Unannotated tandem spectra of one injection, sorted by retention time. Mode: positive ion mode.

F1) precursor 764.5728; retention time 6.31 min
mass	184.073	313.273	579.533	623.502	758.565
rel. int.	3	1	37	100	1

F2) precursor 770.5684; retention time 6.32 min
mass	184.073	579.534	580.535	581.540	597.480	598.491	721.462	722.484	753.554	758.566	759.570	760.575	770.568
rel. int.	30	12	17	79	1	1	1	1	6	26	11	4	100

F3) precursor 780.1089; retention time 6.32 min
mass	184.073	185.076	186.077	575.501	597.484	721.477	758.568	759.571	760.575	761.579
rel. int.	48	6	1	2	7	7	68	100	52	2

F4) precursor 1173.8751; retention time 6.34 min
mass	184.073	185.079	746.489	758.567	759.572	760.564	780.547	781.555	782.563	783.569	784.566	797.592	804.548	804.575	805.548	806.566	807.573	808.575	828.550	830.567	831.573
rel. int.	13	2	1	27	12	3	8	7	100	53	5	1	4	1	7	18	12	4	1	1	2

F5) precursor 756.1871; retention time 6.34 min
mass	86.099	184.073	185.079	732.520	754.579
rel. int.	2	100	7	2	2

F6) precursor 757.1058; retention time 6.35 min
mass	86.100	125.000	184.073	185.075	478.326	502.336	516.521	696.439	722.486	732.574	755.539
rel. int.	1	7	100	7	3	6	2	4	4	5	10

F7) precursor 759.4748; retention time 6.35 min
mass	86.098	125.000	166.063	184.073	184.850	184.963	185.076	496.340	497.342	502.325	503.333	576.506	757.132
rel. int.	5	11	2	100	4	7	39	4	5	2	2	3	20

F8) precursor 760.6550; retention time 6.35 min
mass	86.098	125.000	184.073	185.076	186.078	497.339	498.344	577.509	758.138
rel. int.	3	7	100	58	33	3	2	2	14

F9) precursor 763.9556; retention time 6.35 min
mass	125.001	184.072	185.077	186.077	187.084	579.531	623.500	760.576
rel. int.	1	17	9	10	2	31	100	12

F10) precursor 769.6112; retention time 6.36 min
mass	184.073	579.532	580.536	597.486	721.480	752.550	758.569	759.568
rel. int.	2	11	100	1	2	7	9	2

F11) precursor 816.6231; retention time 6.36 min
mass	184.074	758.567	816.620
rel. int.	15	100	14

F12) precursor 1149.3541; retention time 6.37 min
mass	184.073	758.566	759.567	760.572	780.549	781.553	782.564	783.568	1149.340
rel. int.	9	100	13	1	8	8	52	4	5

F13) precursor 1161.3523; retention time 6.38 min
mass	184.073	721.459	722.476	758.567	759.569	760.575	780.554	781.550	782.564	783.569	784.580	804.549	805.550	806.562	1161.349
rel. int.	11	1	1	74	16	3	18	19	100	12	2	9	9	8	15

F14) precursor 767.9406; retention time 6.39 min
mass	184.074	185.076	579.534	751.547	758.568	759.572	760.575
rel. int.	28	4	27	2	91	100	24

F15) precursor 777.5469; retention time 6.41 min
mass	184.071	478.258	478.328	490.299	502.329	503.334	521.297	575.500	579.539	605.188	605.549	637.422	649.421	664.268	732.556	737.442	748.013	758.568	759.570	760.583	775.039	777.542
rel. int.	2	1	11	1	14	2	1	5	3	1	1	1	5	2	1	3	1	5	1	1	1	100

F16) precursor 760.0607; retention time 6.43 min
mass	86.098	125.000	184.073	185.076	186.078	497.341	757.128	758.130
rel. int.	3	6	100	31	5	1	3	2

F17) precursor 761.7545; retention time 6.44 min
mass	125.000	184.073	185.076	186.078	187.081	758.565	759.127
rel. int.	3	100	46	34	5	2	5

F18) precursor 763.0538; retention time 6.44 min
mass	124.998	184.073	185.076	186.076	187.081	747.570	758.570	759.585	760.145	763.062
rel. int.	5	100	46	49	16	4	5	6	5	6

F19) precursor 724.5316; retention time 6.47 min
mass	109.103	184.075	219.178	222.905	227.184	245.247	303.272	310.308	335.266	337.276	360.263	361.269	363.253	364.257	388.261	390.276	460.275	462.316	583.507	706.513	707.426	724.526
rel. int.	1	1	1	1	1	1	2	1	3	25	1	2	1	1	13	2	3	1	42	1	1	100

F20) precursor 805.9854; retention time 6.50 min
mass	146.983	184.074	185.077	601.515	606.559	622.487	623.495	722.483	746.485	746.563	747.494	747.570	748.577	758.567	759.572	780.550	781.551	783.569	784.581	785.587	786.588	803.979
rel. int.	2	100	6	3	2	5	15	1	4	4	16	76	2	5	5	5	2	1	61	78	22	2

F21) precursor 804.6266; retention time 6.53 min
mass	184.074	599.501	605.549	621.484	745.472	746.565	758.565	782.563	783.568	784.583	785.588
rel. int.	25	2	5	16	16	100	1	9	7	24	7

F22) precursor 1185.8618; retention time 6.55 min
mass	184.073	758.563	758.589	759.563	760.580	767.575	768.578	780.548	781.557	782.571	782.598	784.580	785.585	786.582	796.586	797.586	804.554	806.566	807.559	808.577	830.580	1185.848
rel. int.	16	17	9	11	6	9	6	33	20	7	6	100	46	13	12	6	7	93	30	21	8	95

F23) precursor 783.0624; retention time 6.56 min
mass	86.097	125.000	184.074	185.077	758.574	759.572	780.550	781.047	781.557	783.066
rel. int.	2	3	100	5	4	4	6	1	5	2

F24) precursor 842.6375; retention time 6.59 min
mass	184.074	784.582	842.635
rel. int.	12	100	13

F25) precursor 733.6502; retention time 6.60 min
mass	86.098	125.000	184.074	185.077	186.078	715.602	731.257
rel. int.	1	2	100	35	15	5	3

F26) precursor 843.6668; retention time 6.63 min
mass	184.074	185.077	784.585	785.587
rel. int.	11	2	8	100

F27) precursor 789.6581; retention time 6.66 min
mass	184.075	185.077	606.493	729.476	730.487	731.606	772.588	784.583
rel. int.	29	1	3	1	15	100	3	3

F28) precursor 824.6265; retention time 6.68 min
mass	184.075	766.574	824.618
rel. int.	15	100	28

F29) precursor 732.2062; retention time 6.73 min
mass	86.097	125.000	184.074	185.076	713.596	714.602
rel. int.	1	3	100	10	1	2

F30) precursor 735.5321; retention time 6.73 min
mass	86.098	125.000	184.073	185.077	497.340	733.208
rel. int.	1	3	100	26	1	5

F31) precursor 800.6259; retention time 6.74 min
mass	184.073	185.074	741.480	742.572	760.578	761.586	768.589	772.583	773.555	773.583	784.591	790.577	798.057
rel. int.	28	2	2	100	2	2	3	4	1	2	1	1	1

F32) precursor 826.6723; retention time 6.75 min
mass	184.074	768.588
rel. int.	12	100

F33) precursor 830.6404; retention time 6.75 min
mass	184.073	647.503	768.581	770.121	771.490	772.580	830.640
rel. int.	14	3	1	1	5	100	18

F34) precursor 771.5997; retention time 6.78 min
mass	125.001	146.982	184.074	185.077	186.078	504.338	577.520	599.500	600.504	723.494	724.490	759.572	760.584	761.588	762.589	763.593	764.604	766.578	771.598
rel. int.	1	1	27	5	3	1	2	6	1	10	1	1	62	9	3	3	1	1	100

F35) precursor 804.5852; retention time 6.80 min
mass	184.074	478.331	494.357	504.346	554.367	605.550	619.579	621.487	745.473	745.589	746.581	760.587	804.579
rel. int.	15	1	1	1	1	2	1	1	2	1	13	1	100

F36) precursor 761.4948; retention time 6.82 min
mass	86.098	125.000	166.063	184.073	184.962	185.076	496.341	497.342	505.348	578.522	759.143
rel. int.	4	8	1	100	4	38	3	3	2	2	15

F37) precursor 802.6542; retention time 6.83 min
mass	184.074	386.272	742.172	743.507	743.592	744.587	760.591	784.569	794.601	800.020
rel. int.	18	2	3	2	1	100	1	2	2	1

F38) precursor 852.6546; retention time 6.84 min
mass	184.073	794.604	852.652
rel. int.	12	100	13

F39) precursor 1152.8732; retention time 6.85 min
mass	184.072	185.075	600.492	723.496	724.486	724.504	725.509	734.556	760.583	761.582	762.589	763.606	782.566	783.574	783.666	784.578	785.576	786.602	787.590	794.601	811.586	1152.863
rel. int.	11	2	2	3	2	2	1	3	100	49	18	2	39	40	2	36	11	4	3	2	2	48

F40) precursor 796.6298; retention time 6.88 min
mass	184.074	185.077	186.078	607.565	760.584	782.569	794.042
rel. int.	100	22	7	60	11	13	4

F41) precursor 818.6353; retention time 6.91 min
mass	184.073	760.583	810.597
rel. int.	18	100	14

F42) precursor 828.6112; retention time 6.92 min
mass	184.073	645.497	770.600	810.601	811.599	812.602	828.610
rel. int.	18	1	25	3	4	2	100

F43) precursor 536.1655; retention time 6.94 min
mass	73.049	147.068	149.045	207.033	221.085	223.061	265.016	281.051	299.062	326.967	341.001	341.019	344.983	355.064	415.041	415.065	503.105	519.138	536.167
rel. int.	1	15	5	5	7	5	4	91	10	21	2	10	1	1	20	1	42	28	100

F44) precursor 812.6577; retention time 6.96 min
mass	86.098	125.000	184.073	185.077	186.078	809.991
rel. int.	2	5	100	46	20	10

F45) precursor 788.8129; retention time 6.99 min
mass	86.098	125.000	184.073	185.076	186.078	525.375	526.376	786.071
rel. int.	3	6	100	55	28	2	2	14

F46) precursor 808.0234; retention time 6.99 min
mass	184.073	185.077	603.533	625.516	749.504	786.600	787.603	788.605
rel. int.	51	5	2	10	11	78	100	38

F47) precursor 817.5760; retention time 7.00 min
mass	184.074	502.327	504.320	506.358	524.371	526.325	603.528	627.531	632.558	675.445	758.532	758.566	759.571	786.592	787.579	787.613	789.477	810.606	811.591	814.931	814.957	817.575
rel. int.	8	6	1	8	1	4	2	2	1	5	3	1	15	3	1	1	1	14	2	1	1	100

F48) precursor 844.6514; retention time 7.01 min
mass	184.074	786.599	844.652
rel. int.	12	100	14

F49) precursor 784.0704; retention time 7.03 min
mass	125.001	184.074	185.077	760.585	761.591	762.595	763.595	782.556	784.063
rel. int.	3	100	6	2	2	2	1	3	3

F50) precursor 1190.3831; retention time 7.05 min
mass	184.074	259.170	625.512	749.507	750.497	760.568	761.583	770.599	774.599	782.565	783.596	784.566	786.598	787.602	788.599	808.580	809.583	810.598	811.604	832.590	834.600	1190.372
rel. int.	8	1	3	7	1	3	2	1	7	2	2	3	97	17	4	100	10	10	5	3	2	48

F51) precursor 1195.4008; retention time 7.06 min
mass	184.074	758.575	760.586	782.601	783.592	784.587	786.598	787.599	788.603	788.631	794.594	794.624	808.589	809.588	810.595	811.604	812.616	816.620	833.590	836.613	837.620	1195.386
rel. int.	10	3	37	4	4	9	100	27	3	3	3	3	7	5	69	22	12	3	4	24	3	11

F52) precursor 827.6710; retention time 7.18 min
mass	184.074	185.076	628.534	768.580	769.593	809.649	812.612	813.615	819.592	820.645	824.605	824.639
rel. int.	100	4	7	6	60	8	12	9	4	3	3	5

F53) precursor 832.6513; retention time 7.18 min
mass	184.073	627.528	649.513	773.505	774.599	810.598	811.601	812.613	813.613
rel. int.	15	1	15	16	100	1	1	4	2

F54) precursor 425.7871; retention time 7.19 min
mass	71.087	86.096	125.000	163.009	181.028	323.220	323.237	344.197	345.210	346.213	363.221	425.789
rel. int.	1	1	1	1	2	5	2	4	100	10	4	32

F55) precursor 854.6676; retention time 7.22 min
mass	184.073	795.603	796.619	812.612	854.670
rel. int.	12	2	100	2	16

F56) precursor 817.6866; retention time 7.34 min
mass	184.073	758.524	758.569	759.564	759.634	817.678
rel. int.	26	2	1	10	100	27

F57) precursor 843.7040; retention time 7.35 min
mass	184.074	785.580	785.651	843.705
rel. int.	19	4	100	13

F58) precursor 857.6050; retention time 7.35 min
mass	184.074	185.077	738.492	798.513	798.622	799.629	812.600	813.606	857.605
rel. int.	12	4	1	3	18	100	2	2	32

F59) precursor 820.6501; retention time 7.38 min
mass	184.074	762.600
rel. int.	19	100

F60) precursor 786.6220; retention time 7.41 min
mass	86.098	125.000	184.074	185.077	768.644	784.064	784.123
rel. int.	2	5	100	26	9	1	4

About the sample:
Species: Homo sapiens
Clinical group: healthy control
Material: fasted plasma
Method: positive mode QTOF
Data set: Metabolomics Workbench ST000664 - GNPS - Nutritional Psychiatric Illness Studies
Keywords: Metabolomics Workbench, ST000664, MS analysis
Accession: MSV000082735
